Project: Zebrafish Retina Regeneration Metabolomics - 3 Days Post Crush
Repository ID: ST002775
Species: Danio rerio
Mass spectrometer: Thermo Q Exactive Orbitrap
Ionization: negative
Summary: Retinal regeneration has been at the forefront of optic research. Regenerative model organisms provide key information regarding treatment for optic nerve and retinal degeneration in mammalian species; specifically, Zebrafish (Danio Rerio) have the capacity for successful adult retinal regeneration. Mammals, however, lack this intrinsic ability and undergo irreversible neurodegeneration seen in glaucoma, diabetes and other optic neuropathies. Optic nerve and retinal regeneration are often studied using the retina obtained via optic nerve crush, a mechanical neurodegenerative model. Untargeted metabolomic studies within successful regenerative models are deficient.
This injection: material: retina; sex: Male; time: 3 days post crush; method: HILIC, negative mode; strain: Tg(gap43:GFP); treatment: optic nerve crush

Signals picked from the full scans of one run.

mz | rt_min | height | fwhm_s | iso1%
116.928 | 1.18 | 4.4e7 | 5 | -
186.045 | 1.18 | 1.5e7 | 38 | -
133.013 | 1.18 | 5.7e6 | 19 | -
116.021 | 1.20 | 1.6e7 | 4 | -
135.075 | 1.20 | 1.4e7 | 21 | -
114.014 | 1.20 | 3.3e6 | 14 | -
78.918 | 1.21 | 2.2e7 | 4 | -
178.844 | 1.21 | 2.3e6 | 3 | -
80.916 | 1.23 | 3.2e7 | 3 | -
166.050 | 1.23 | 3.3e6 | 5 | -
115.003 | 1.25 | 1.7e7 | 3 | 5
80.916 | 1.28 | 3.9e7 | 5 | -
166.050 | 1.28 | 3.6e6 | 18 | 9
78.918 | 1.30 | 4.4e7 | 7 | -
78.918 | 1.32 | 4.6e7 | 7 | -
112.985 | 1.34 | 2.4e7 | 7 | -
116.021 | 1.34 | 1.2e7 | 4 | -
188.045 | 1.34 | 2.9e6 | 12 | -
80.916 | 1.35 | 5.3e7 | 8 | -
78.918 | 1.35 | 4.9e7 | 4 | -
111.019 | 1.35 | 3.5e7 | 7 | -
182.825 | 1.35 | 3.2e6 | 15 | -
114.016 | 1.37 | 3.4e8 | 15 | -
80.916 | 1.37 | 6.7e7 | 9 | -
78.918 | 1.37 | 6.2e7 | 7 | -
178.844 | 1.37 | 1.0e7 | 14 | -
80.916 | 1.41 | 6.5e7 | 4 | -
116.927 | 1.42 | 2.9e7 | 8 | -
117.928 | 1.42 | 3.3e6 | 5 | -
158.844 | 1.46 | 2.2e6 | 10 | -
114.016 | 1.48 | 3.1e8 | 4 | -
80.916 | 1.49 | 7.5e7 | 7 | -
78.918 | 1.49 | 6.8e7 | 9 | -
114.016 | 1.51 | 3.3e8 | 10 | 0
182.825 | 1.51 | 3.9e6 | 15 | -
129.018 | 1.51 | 2.4e6 | 9 | -
80.916 | 1.53 | 7.0e7 | 8 | -
160.842 | 1.53 | 5.0e6 | 13 | -
133.013 | 1.53 | 3.8e6 | 10 | -
177.869 | 1.53 | 2.9e6 | 7 | -
158.844 | 1.53 | 2.6e6 | 8 | -
78.918 | 1.56 | 6.5e7 | 3 | -
162.840 | 1.56 | 2.5e6 | 12 | -
113.019 | 1.56 | 2.3e6 | 25 | -
78.918 | 1.60 | 5.9e7 | 8 | -
112.985 | 1.60 | 2.4e7 | 7 | -
178.844 | 1.60 | 2.0e7 | 17 | -
181.842 | 1.60 | 2.3e6 | 16 | 6
114.016 | 1.62 | 1.2e8 | 4 | -
158.938 | 1.62 | 4.3e7 | 23 | -
116.927 | 1.62 | 3.2e7 | 7 | -
180.842 | 1.62 | 2.0e7 | 17 | -
114.016 | 1.65 | 1.4e8 | 10 | -
136.040 | 1.65 | 9.4e6 | 5 | 10
117.928 | 1.65 | 4.3e6 | 14 | -
116.928 | 1.69 | 3.4e7 | 4 | -
114.016 | 1.74 | 1.2e8 | 3 | -
158.938 | 1.74 | 5.3e7 | 7 | -
213.973 | 1.74 | 3.0e6 | 30 | 5
114.016 | 1.76 | 1.1e8 | 4 | -
114.016 | 1.77 | 1.1e8 | 4 | -
114.016 | 1.83 | 1.0e8 | 20 | -
135.075 | 1.84 | 3.3e6 | 18 | -
136.039 | 1.86 | 3.9e7 | 10 | 8
117.928 | 1.88 | 8.0e6 | 16 | -
136.039 | 1.89 | 4.2e7 | 4 | 7
133.013 | 1.89 | 8.5e6 | 79 | 5
89.023 | 1.89 | 3.8e6 | 87 | -
158.938 | 1.93 | 7.6e7 | 12 | 2
116.928 | 1.93 | 6.8e7 | 16 | 0
80.916 | 1.93 | 1.2e7 | 13 | -
122.975 | 1.95 | 4.8e6 | 47 | -
114.933 | 1.95 | 3.5e6 | 80 | -
84.008 | 1.95 | 2.7e6 | 12 | 4
121.029 | 1.95 | 2.5e6 | 64 | -
78.918 | 1.96 | 9.8e6 | 13 | -
159.939 | 1.96 | 9.1e6 | 81 | 8
117.928 | 1.96 | 8.2e6 | 15 | 8
287.995 | 1.96 | 8.0e6 | 82 | 8
156.944 | 1.96 | 4.2e6 | 37 | -
116.928 | 1.98 | 7.1e7 | 17 | 0
134.046 | 1.98 | 2.3e7 | 18 | 6
84.008 | 2.02 | 2.4e6 | 28 | -
134.046 | 2.09 | 3.4e7 | 9 | 5
115.039 | 2.09 | 4.8e6 | 16 | 6
101.023 | 2.09 | 3.6e6 | 19 | 5
114.016 | 2.12 | 4.9e7 | 4 | -
158.938 | 2.16 | 7.2e7 | 10 | -
158.938 | 2.23 | 7.1e7 | 6 | -
117.928 | 2.23 | 7.4e6 | 5 | -
134.046 | 2.26 | 4.9e7 | 9 | -
114.016 | 2.28 | 4.8e7 | 7 | -
114.016 | 2.31 | 5.1e7 | 4 | -
117.928 | 2.31 | 7.5e6 | 12 | -
156.944 | 2.31 | 3.7e6 | 15 | -
134.046 | 2.35 | 6.1e7 | 17 | 5
116.928 | 2.37 | 6.4e7 | 24 | -
114.016 | 2.37 | 4.4e7 | 5 | -
233.973 | 2.38 | 2.5e6 | 46 | -
117.928 | 2.49 | 7.3e6 | 14 | -
155.001 | 2.49 | 5.7e6 | 54 | -
141.016 | 2.51 | 5.0e6 | 47 | 5
136.891 | 2.52 | 2.7e6 | 16 | -
134.894 | 2.56 | 8.0e6 | 26 | -
266.090 | 2.56 | 7.2e6 | 27 | -
117.055 | 2.56 | 4.6e6 | 21 | -
109.040 | 2.56 | 3.0e6 | 21 | -
327.115 | 2.56 | 2.9e6 | 27 | -
135.030 | 2.58 | 2.6e7 | 3 | -
135.030 | 2.63 | 1.4e8 | 4 | -
116.928 | 2.65 | 5.5e7 | 6 | -
116.927 | 2.68 | 5.1e7 | 6 | -
156.944 | 2.71 | 2.4e6 | 6 | -
135.030 | 2.75 | 2.5e8 | 8 | -
326.111 | 2.75 | 2.3e7 | 27 | -
302.067 | 2.75 | 1.1e7 | 26 | -
304.064 | 2.75 | 3.6e6 | 26 | 12
402.129 | 2.77 | 5.7e6 | 17 | 15
158.938 | 2.82 | 4.1e7 | 3 | -
135.030 | 2.84 | 2.6e8 | 4 | 6
136.027 | 2.85 | 4.1e6 | 15 | 6
135.030 | 2.87 | 3.0e8 | 8 | 5
243.062 | 2.87 | 2.6e7 | 22 | 10
379.102 | 2.87 | 8.1e6 | 17 | 15
117.928 | 2.87 | 5.1e6 | 25 | -
303.084 | 2.87 | 3.9e6 | 23 | 15
360.999 | 2.87 | 2.8e6 | 25 | -
279.039 | 2.89 | 1.5e7 | 22 | 10
328.079 | 2.89 | 4.0e6 | 15 | -
293.052 | 2.89 | 2.6e6 | 21 | 12
306.059 | 2.89 | 2.5e6 | 21 | 10
116.928 | 2.94 | 4.2e7 | 15 | -
234.957 | 2.94 | 6.5e6 | 9 | 5
171.007 | 2.94 | 2.6e6 | 10 | 6
339.051 | 2.96 | 5.5e6 | 15 | 11
212.102 | 2.96 | 3.7e6 | 12 | 5
135.030 | 2.99 | 2.0e8 | 6 | -
116.928 | 3.01 | 3.6e7 | 19 | -
94.980 | 3.01 | 6.2e6 | 9 | -
134.894 | 3.06 | 9.7e6 | 13 | -
94.980 | 3.08 | 6.4e6 | 10 | 1
136.891 | 3.08 | 3.1e6 | 13 | -
194.906 | 3.08 | 2.7e6 | 9 | -
155.001 | 3.10 | 4.5e6 | 12 | -
109.040 | 3.10 | 2.5e6 | 22 | -
112.051 | 3.12 | 7.1e6 | 3 | -
113.054 | 3.17 | 5.9e6 | 4 | -
84.008 | 3.17 | 2.3e6 | 17 | -
112.050 | 3.22 | 2.0e8 | 7 | 5
164.057 | 3.22 | 7.1e6 | 14 | 7
185.022 | 3.24 | 2.4e6 | 9 | -
113.048 | 3.24 | 2.3e6 | 6 | 5
112.051 | 3.26 | 2.0e8 | 4 | 0
84.008 | 3.26 | 2.7e6 | 22 | -
135.030 | 3.27 | 1.5e7 | 6 | -
151.025 | 3.27 | 6.4e6 | 3 | -
149.045 | 3.29 | 7.0e6 | 19 | 5
89.023 | 3.29 | 3.8e6 | 22 | 3
116.928 | 3.31 | 2.4e7 | 5 | -
209.067 | 3.33 | 2.9e6 | 20 | -
185.022 | 3.34 | 3.3e6 | 14 | 6
117.928 | 3.38 | 3.0e6 | 24 | -
158.938 | 3.41 | 1.7e7 | 4 | -
160.935 | 3.43 | 9.2e6 | 3 | -
116.928 | 3.45 | 2.5e7 | 4 | 0
119.034 | 3.45 | 4.4e6 | 99 | -
250.952 | 3.45 | 3.0e6 | 13 | -
151.025 | 3.47 | 1.2e8 | 13 | 5
253.093 | 3.47 | 9.7e6 | 12 | 10
158.938 | 3.52 | 1.4e7 | 6 | -
190.054 | 3.53 | 2.8e6 | 14 | 7
160.935 | 3.55 | 1.9e7 | 9 | 0
117.055 | 3.55 | 5.5e6 | 7 | -
155.001 | 3.55 | 4.7e6 | 19 | -
166.017 | 3.57 | 8.1e6 | 3 | -
159.939 | 3.57 | 4.8e6 | 15 | -
87.008 | 3.57 | 3.9e6 | 22 | 3
116.928 | 3.59 | 1.6e7 | 10 | -
178.017 | 3.59 | 2.4e6 | 18 | 6
151.025 | 3.64 | 8.3e6 | 8 | -
160.935 | 3.66 | 1.9e7 | 8 | 1
159.939 | 3.66 | 5.1e6 | 15 | -
155.001 | 3.66 | 4.8e6 | 8 | -
117.055 | 3.67 | 7.1e6 | 9 | 6
119.034 | 3.67 | 4.3e6 | 25 | -
134.894 | 3.73 | 6.7e6 | 3 | -
166.017 | 3.74 | 2.4e7 | 15 | 4
134.894 | 3.74 | 1.6e7 | 3 | -
194.906 | 3.74 | 3.3e6 | 23 | -
174.964 | 3.74 | 2.5e6 | 12 | 7
92.927 | 3.76 | 2.2e6 | 27 | -
132.867 | 3.81 | 5.8e6 | 23 | -
134.864 | 3.81 | 3.2e6 | 21 | -
136.891 | 3.83 | 6.5e6 | 9 | -
135.894 | 3.83 | 2.5e6 | 15 | -
134.865 | 3.85 | 2.4e6 | 29 | -
116.928 | 3.88 | 6.8e6 | 3 | -
116.928 | 3.94 | 7.7e6 | 7 | -
196.028 | 3.94 | 3.3e6 | 5 | -
163.840 | 3.95 | 3.3e6 | 16 | -
162.842 | 3.95 | 2.7e6 | 16 | -
164.839 | 3.99 | 2.8e6 | 10 | -
174.964 | 4.01 | 2.4e6 | 9 | 8
150.041 | 4.02 | 2.4e8 | 5 | 0
186.018 | 4.04 | 1.2e8 | 8 | 5
151.045 | 4.04 | 1.2e7 | 9 | 3
133.015 | 4.04 | 4.4e6 | 8 | 6
151.038 | 4.04 | 4.1e6 | 8 | 6
267.074 | 4.06 | 2.5e8 | 9 | 10
303.051 | 4.06 | 1.9e8 | 9 | 11
222.077 | 4.06 | 2.1e7 | 6 | 12
243.172 | 4.06 | 3.5e6 | 5 | 10
268.071 | 4.06 | 3.3e6 | 9 | 8
304.048 | 4.06 | 2.4e6 | 9 | -
185.022 | 4.06 | 2.4e6 | 12 | 10
134.894 | 4.08 | 4.0e7 | 13 | -
196.028 | 4.08 | 8.6e6 | 9 | 5
158.938 | 4.08 | 4.4e6 | 5 | -
164.839 | 4.08 | 3.1e6 | 5 | -
180.052 | 4.09 | 1.5e7 | 6 | 6
135.894 | 4.09 | 4.5e6 | 20 | 6
216.029 | 4.09 | 3.6e6 | 6 | 8
136.891 | 4.11 | 1.2e7 | 14 | -
128.998 | 4.18 | 1.6e7 | 4 | -
130.995 | 4.18 | 1.1e7 | 4 | -
70.945 | 4.18 | 1.0e7 | 4 | -
72.942 | 4.18 | 9.0e6 | 3 | -
124.990 | 4.23 | 5.5e7 | 4 | 2
134.894 | 4.25 | 3.7e7 | 13 | -
116.928 | 4.25 | 1.3e7 | 7 | -
158.938 | 4.25 | 5.5e6 | 5 | -
162.842 | 4.25 | 4.8e6 | 19 | -
164.839 | 4.25 | 4.3e6 | 12 | -
160.935 | 4.27 | 6.3e6 | 4 | -
163.840 | 4.27 | 5.6e6 | 9 | -
165.837 | 4.27 | 5.5e6 | 9 | -
159.939 | 4.30 | 2.9e6 | 6 | -
132.867 | 4.34 | 3.5e6 | 21 | -
117.055 | 4.34 | 2.5e6 | 23 | -
160.935 | 4.36 | 9.2e6 | 5 | 1
116.928 | 4.37 | 1.5e7 | 5 | -
236.079 | 4.37 | 9.9e6 | 5 | 10
158.938 | 4.37 | 7.1e6 | 4 | -
155.001 | 4.37 | 4.9e6 | 8 | -
155.001 | 4.44 | 5.3e6 | 4 | -
160.935 | 4.46 | 7.9e6 | 5 | -
203.082 | 4.48 | 1.8e7 | 7 | 12
194.906 | 4.48 | 1.1e7 | 19 | -
103.039 | 4.49 | 9.3e6 | 4 | 5
158.938 | 4.49 | 6.7e6 | 13 | -
116.928 | 4.53 | 2.0e7 | 13 | -
103.039 | 4.53 | 2.0e7 | 4 | 2
141.016 | 4.53 | 4.3e6 | 24 | -
189.034 | 4.53 | 2.6e6 | 6 | 7
117.928 | 4.53 | 2.3e6 | 24 | -
226.996 | 4.55 | 5.0e6 | 12 | 7
103.039 | 4.60 | 3.7e7 | 5 | 5
164.071 | 4.60 | 2.7e7 | 4 | 10
153.065 | 4.60 | 3.6e6 | 3 | 3
170.091 | 4.62 | 2.7e8 | 6 | 3
169.088 | 4.62 | 1.4e7 | 6 | -
266.080 | 4.62 | 5.0e6 | 6 | 3
242.078 | 4.62 | 4.0e6 | 7 | 9
116.928 | 4.63 | 1.3e7 | 6 | -
287.995 | 4.63 | 4.5e6 | 13 | 7
103.039 | 4.65 | 2.8e7 | 4 | -
166.036 | 4.65 | 3.8e6 | 5 | 6
208.934 | 4.65 | 2.6e6 | 10 | -
116.928 | 4.67 | 1.0e7 | 3 | -
158.938 | 4.67 | 8.3e6 | 4 | -
141.016 | 4.69 | 5.2e6 | 10 | 5
226.996 | 4.69 | 4.1e6 | 15 | -
116.928 | 4.70 | 1.8e7 | 7 | -
134.894 | 4.70 | 2.8e6 | 7 | -
116.928 | 4.72 | 1.7e7 | 4 | -
160.935 | 4.72 | 2.9e6 | 13 | -
103.039 | 4.74 | 1.9e7 | 4 | -
119.034 | 4.74 | 5.1e6 | 8 | -
601.154 | 4.74 | 4.5e6 | 7 | 20
282.085 | 4.76 | 2.4e7 | 7 | 10
565.177 | 4.76 | 3.2e6 | 5 | 21
119.034 | 4.77 | 5.2e6 | 43 | -
234.976 | 4.77 | 2.6e6 | 19 | 6
194.906 | 4.79 | 3.3e6 | 12 | -
116.928 | 4.83 | 1.8e7 | 5 | 0
130.086 | 4.83 | 5.6e6 | 3 | -
103.039 | 4.84 | 2.1e7 | 10 | -
130.086 | 4.86 | 1.4e7 | 9 | 6
222.135 | 4.88 | 4.3e6 | 6 | 9
116.928 | 4.90 | 1.1e7 | 4 | -
89.023 | 4.90 | 4.6e6 | 14 | -
158.938 | 4.91 | 6.0e6 | 4 | -
141.016 | 4.91 | 4.7e6 | 7 | 4
172.957 | 4.91 | 2.8e6 | 12 | -
119.034 | 4.93 | 5.1e6 | 18 | -
182.049 | 4.93 | 4.7e6 | 5 | 5
136.107 | 4.95 | 4.6e6 | 6 | -
89.023 | 4.97 | 6.2e6 | 5 | -
115.920 | 4.98 | 3.1e6 | 5 | -
299.229 | 4.98 | 2.8e6 | 4 | -
208.119 | 4.98 | 2.3e6 | 5 | 8
136.107 | 5.02 | 1.1e8 | 12 | 0
218.103 | 5.02 | 3.9e7 | 5 | 10
90.027 | 5.04 | 2.1e7 | 4 | -
282.156 | 5.04 | 7.3e6 | 4 | 12
135.103 | 5.04 | 4.4e6 | 12 | 16
179.056 | 5.05 | 3.9e6 | 4 | 7
89.023 | 5.07 | 6.1e8 | 8 | 0
187.042 | 5.07 | 9.8e6 | 7 | 7
116.928 | 5.07 | 7.3e6 | 4 | -
243.968 | 5.07 | 2.9e6 | 21 | -
186.045 | 5.07 | 2.8e6 | 4 | 9
221.012 | 5.07 | 2.7e6 | 6 | 7
89.023 | 5.09 | 6.2e8 | 6 | 0
90.027 | 5.09 | 2.0e7 | 10 | 1
89.023 | 5.14 | 4.4e8 | 4 | 0
263.098 | 5.14 | 4.5e6 | 5 | 12
281.108 | 5.14 | 3.0e6 | 5 | 14
179.056 | 5.14 | 2.9e6 | 9 | -
281.052 | 5.16 | 2.6e6 | 16 | -
89.023 | 5.18 | 3.6e8 | 5 | -
116.928 | 5.18 | 8.7e6 | 6 | -
178.037 | 5.19 | 2.5e6 | 8 | 6
226.996 | 5.21 | 4.3e6 | 5 | -
158.938 | 5.23 | 3.4e6 | 9 | -
254.016 | 5.23 | 2.8e6 | 10 | -
89.023 | 5.24 | 2.8e8 | 3 | -
116.928 | 5.28 | 1.6e7 | 6 | -
158.938 | 5.28 | 3.8e6 | 4 | -
89.023 | 5.30 | 2.2e8 | 4 | -
141.016 | 5.30 | 6.1e6 | 9 | -
119.034 | 5.31 | 5.3e6 | 14 | -
117.928 | 5.31 | 2.2e6 | 10 | 7
89.023 | 5.33 | 1.6e8 | 5 | -
116.928 | 5.33 | 1.9e7 | 3 | -
194.906 | 5.33 | 4.9e6 | 9 | -
262.990 | 5.33 | 2.5e6 | 16 | -
171.027 | 5.33 | 2.4e6 | 15 | 5
201.038 | 5.35 | 5.9e6 | 22 | -
173.009 | 5.35 | 2.3e6 | 27 | -
217.012 | 5.37 | 2.3e7 | 3 | 7
156.990 | 5.40 | 6.4e8 | 5 | 4
142.974 | 5.40 | 3.9e7 | 5 | 3
352.946 | 5.40 | 3.3e7 | 5 | 9
254.968 | 5.40 | 2.9e7 | 5 | 6
187.001 | 5.40 | 2.3e7 | 7 | 6
450.923 | 5.40 | 1.4e7 | 5 | 11
548.900 | 5.40 | 4.9e6 | 5 | 13
338.930 | 5.40 | 3.5e6 | 5 | 8
240.952 | 5.40 | 2.6e6 | 5 | -
646.878 | 5.40 | 2.3e6 | 5 | 16
141.016 | 5.44 | 2.4e7 | 3 | 4
119.034 | 5.45 | 5.4e6 | 26 | -
171.027 | 5.45 | 3.7e6 | 4 | -
238.994 | 5.45 | 2.5e6 | 4 | -
127.000 | 5.45 | 2.3e6 | 3 | -
89.023 | 5.47 | 5.9e7 | 9 | 2
141.016 | 5.47 | 4.7e7 | 4 | 2
275.109 | 5.47 | 3.0e7 | 5 | 3
221.984 | 5.47 | 4.4e6 | 4 | -
269.088 | 5.47 | 3.5e6 | 5 | -
89.023 | 5.49 | 6.3e7 | 4 | 2
286.979 | 5.49 | 4.6e6 | 4 | -
124.006 | 5.51 | 6.6e8 | 4 | 0
79.956 | 5.51 | 4.8e6 | 4 | -
158.938 | 5.51 | 4.1e6 | 7 | 2
124.006 | 5.52 | 7.1e8 | 5 | 0
249.022 | 5.52 | 7.5e7 | 4 | 4
310.092 | 5.52 | 1.5e7 | 6 | 2
125.010 | 5.52 | 1.4e7 | 6 | 1
125.006 | 5.52 | 5.5e6 | 6 | -
499.053 | 5.52 | 4.4e6 | 4 | 8
285.002 | 5.52 | 3.9e6 | 5 | 11
116.928 | 5.52 | 3.5e6 | 5 | -
223.933 | 5.52 | 2.4e6 | 4 | -
131.034 | 5.54 | 1.9e7 | 4 | -
227.961 | 5.54 | 2.5e6 | 4 | -
89.023 | 5.56 | 3.1e7 | 7 | -
128.034 | 5.56 | 3.0e7 | 3 | 6
314.120 | 5.56 | 7.3e6 | 4 | -
146.045 | 5.56 | 7.0e6 | 4 | -
154.017 | 5.56 | 4.4e6 | 5 | 3
116.071 | 5.56 | 3.4e6 | 7 | 8
136.107 | 5.56 | 3.3e6 | 10 | -
185.076 | 5.58 | 1.3e7 | 12 | -
206.010 | 5.58 | 6.9e6 | 4 | -
271.005 | 5.58 | 4.7e6 | 4 | -
92.033 | 5.58 | 2.6e6 | 9 | -
141.016 | 5.61 | 1.3e9 | 4 | 4
127.000 | 5.61 | 6.1e7 | 4 | 3
141.016 | 5.65 | 1.4e9 | 4 | 4
223.020 | 5.65 | 2.1e8 | 7 | 6
305.024 | 5.65 | 2.1e8 | 6 | 8
387.027 | 5.65 | 1.3e8 | 6 | 10
469.030 | 5.65 | 6.5e7 | 6 | 13
551.033 | 5.65 | 3.8e7 | 6 | 14
633.037 | 5.65 | 2.0e7 | 6 | 17
291.008 | 5.65 | 1.3e7 | 6 | 8
715.040 | 5.65 | 1.2e7 | 6 | 21
209.004 | 5.65 | 1.0e7 | 6 | 5
